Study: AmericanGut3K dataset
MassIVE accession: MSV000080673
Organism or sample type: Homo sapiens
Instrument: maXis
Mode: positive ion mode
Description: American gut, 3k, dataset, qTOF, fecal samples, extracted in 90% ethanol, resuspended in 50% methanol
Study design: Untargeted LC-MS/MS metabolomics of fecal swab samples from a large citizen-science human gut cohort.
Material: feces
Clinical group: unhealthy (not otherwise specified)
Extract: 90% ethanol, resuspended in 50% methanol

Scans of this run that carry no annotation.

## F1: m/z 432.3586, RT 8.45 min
peak	Product m/z	int
1	432.3591	0.223
2	430.3792	0.141
3	430.3025	0.089
4	395.3766	0.072
5	376.7303	0.089
6	333.2404	0.069
7	275.2111	0.069
8	207.0960	0.077
9	192.1116	0.097
10	191.1019	0.141
11	189.0885	0.092
12	177.0945	0.072
13	175.1140	0.072
14	168.0743	0.077
15	167.0729	0.161
16	165.0933	0.092
17	164.0855	0.079
18	152.0778	0.082
19	151.0735	0.216
20	136.0870	0.072
21	135.0775	0.107
22	98.9827	1.000

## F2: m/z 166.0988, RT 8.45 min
peak	Product m/z	int
1	166.0959	1.000
2	148.0901	0.054
3	147.0995	0.052
4	142.9664	0.058
5	139.0627	0.098
6	138.0544	0.100
7	125.0661	0.064
8	124.0864	0.599

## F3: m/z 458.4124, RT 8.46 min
peak	Product m/z	int
1	458.4139	1.000
2	430.3722	0.113
3	430.2607	0.038
4	429.3740	0.163
5	404.2318	0.046
6	403.2336	0.069
7	356.3274	0.062
8	348.1926	0.037
9	311.2995	0.054
10	291.1100	0.060
11	275.2083	0.046
12	251.1174	0.043
13	233.1531	0.138
14	200.1547	0.043
15	194.1266	0.051
16	193.1221	0.269
17	180.9762	0.043
18	175.1323	0.069
19	166.0920	0.038
20	165.0923	0.159
21	164.0840	0.048
22	146.1198	0.057

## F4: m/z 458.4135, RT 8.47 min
peak	Product m/z	int
1	458.4116	1.000
2	438.4302	0.049
3	430.3788	0.156
4	429.3766	0.127
5	429.3158	0.037
6	347.1765	0.071
7	288.1158	0.037
8	235.0436	0.048
9	233.1516	0.055
10	201.1295	0.038
11	194.1256	0.059
12	193.1256	0.127
13	192.1102	0.059
14	190.0959	0.072
15	175.1104	0.034
16	165.0901	0.233
17	164.0821	0.040
18	137.0974	0.095
19	137.0071	0.033
20	136.0857	0.033
21	120.0821	0.054
22	97.1001	0.030

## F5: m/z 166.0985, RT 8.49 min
peak	Product m/z	int
1	166.0959	1.000
2	138.0535	0.039
3	125.0861	0.041
4	124.0856	0.758
5	123.0937	0.050
6	103.0521	0.040
7	85.0347	0.032
8	83.0589	0.031

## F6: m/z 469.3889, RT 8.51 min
peak	Product m/z	int
1	469.3866	1.000
2	467.5430	0.071
3	467.3318	0.157
4	466.5301	0.123
5	466.4086	0.052
6	452.3923	0.032
7	409.7834	0.034
8	397.3971	0.062
9	284.2624	0.034
10	283.2848	0.041
11	245.0753	0.034
12	205.1945	0.045
13	202.1662	0.048
14	184.1102	0.032
15	167.1379	0.065
16	162.9059	0.056
17	135.1142	0.080
18	107.0866	0.037
19	106.0750	0.039

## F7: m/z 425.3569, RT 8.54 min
peak	Product m/z	int
1	425.3575	1.000
2	423.3955	0.027
3	423.3565	0.039
4	422.3751	0.080
5	382.3745	0.053
6	339.3015	0.034
7	339.2333	0.066
8	336.3265	0.036
9	334.0716	0.031
10	285.8206	0.041
11	247.1627	0.029
12	189.1301	0.031
13	163.9046	0.034
14	149.1022	0.049
15	136.9958	0.048
16	119.0846	0.048
17	109.1030	0.046
18	95.0854	0.037
19	89.0609	0.043

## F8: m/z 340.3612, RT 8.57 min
peak	Product m/z	int
1	338.3367	1.000
2	321.3167	0.507
3	304.2323	0.206
4	296.3396	0.375
5	280.2914	0.184
6	269.3062	0.169
7	264.2574	0.169
8	243.1292	0.184
9	239.2376	0.176
10	212.1960	0.191
11	195.2051	0.287
12	192.1798	0.235
13	184.1734	0.191
14	169.2042	0.353
15	151.1409	0.228
16	149.1331	0.176
17	135.1201	0.184
18	125.1354	0.250
19	125.0931	0.397
20	101.0780	0.213
21	97.1019	0.426
22	95.0852	0.199

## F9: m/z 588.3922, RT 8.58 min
peak	Product m/z	int
1	588.3845	1.000
2	586.0544	0.328
3	489.3361	0.092
4	443.3260	0.097
5	415.2704	0.147
6	393.9583	0.101
7	369.8496	0.097
8	357.7343	0.109
9	274.2113	0.097
10	272.1998	0.113
11	233.1721	0.256
12	228.2016	0.105
13	227.2009	0.534
14	226.9558	0.113
15	175.1380	0.118
16	173.1470	0.126
17	167.0482	0.097
18	146.1114	0.130
19	137.1311	0.101
20	111.0794	0.139
21	101.0644	0.105
22	87.0431	0.092

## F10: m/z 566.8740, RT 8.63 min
peak	Product m/z	int
1	566.8745	1.000
2	563.7962	0.160
3	547.5032	0.250
4	539.2227	0.150
5	459.2238	0.200
6	339.3412	0.175
7	337.2271	0.185
8	327.3350	0.240
9	310.3241	0.145
10	309.3219	0.160
11	299.3016	0.340
12	283.2747	0.175
13	283.2336	0.195
14	282.2803	0.375
15	269.7202	0.165
16	227.1989	0.225
17	165.1598	0.175
18	165.0905	0.340
19	147.1213	0.205
20	139.1132	0.160
21	133.0866	0.270
22	125.0857	0.140

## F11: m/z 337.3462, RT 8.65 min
peak	Product m/z	int
1	337.3482	1.000
2	335.2126	0.105
3	322.3142	0.114
4	233.2264	0.118
5	208.1351	0.131
6	177.1331	0.135
7	152.0100	0.131
8	149.1329	0.122
9	142.1213	0.110
10	142.0253	0.101
11	126.1363	0.122
12	125.0931	0.105
13	121.0996	0.135
14	117.1488	0.181
15	114.0938	0.105
16	109.1034	0.232
17	99.1214	0.152
18	97.0990	0.257
19	97.0635	0.152
20	95.0828	0.211
21	83.0832	0.105
22	81.0704	0.152

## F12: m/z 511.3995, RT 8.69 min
peak	Product m/z	int
1	511.4001	1.000
2	509.5434	0.121
3	509.2182	0.066
4	508.5995	0.052
5	508.5457	0.322
6	508.3757	0.057
7	465.3737	0.050
8	446.2065	0.062
9	421.3562	0.057
10	414.3262	0.069
11	408.2920	0.050
12	370.3545	0.062
13	361.8280	0.050
14	358.8336	0.114
15	283.2633	0.090
16	257.2668	0.078
17	247.2493	0.064
18	228.2084	0.116
19	165.0892	0.083
20	145.0860	0.055
21	142.0267	0.123
22	139.0612	0.057
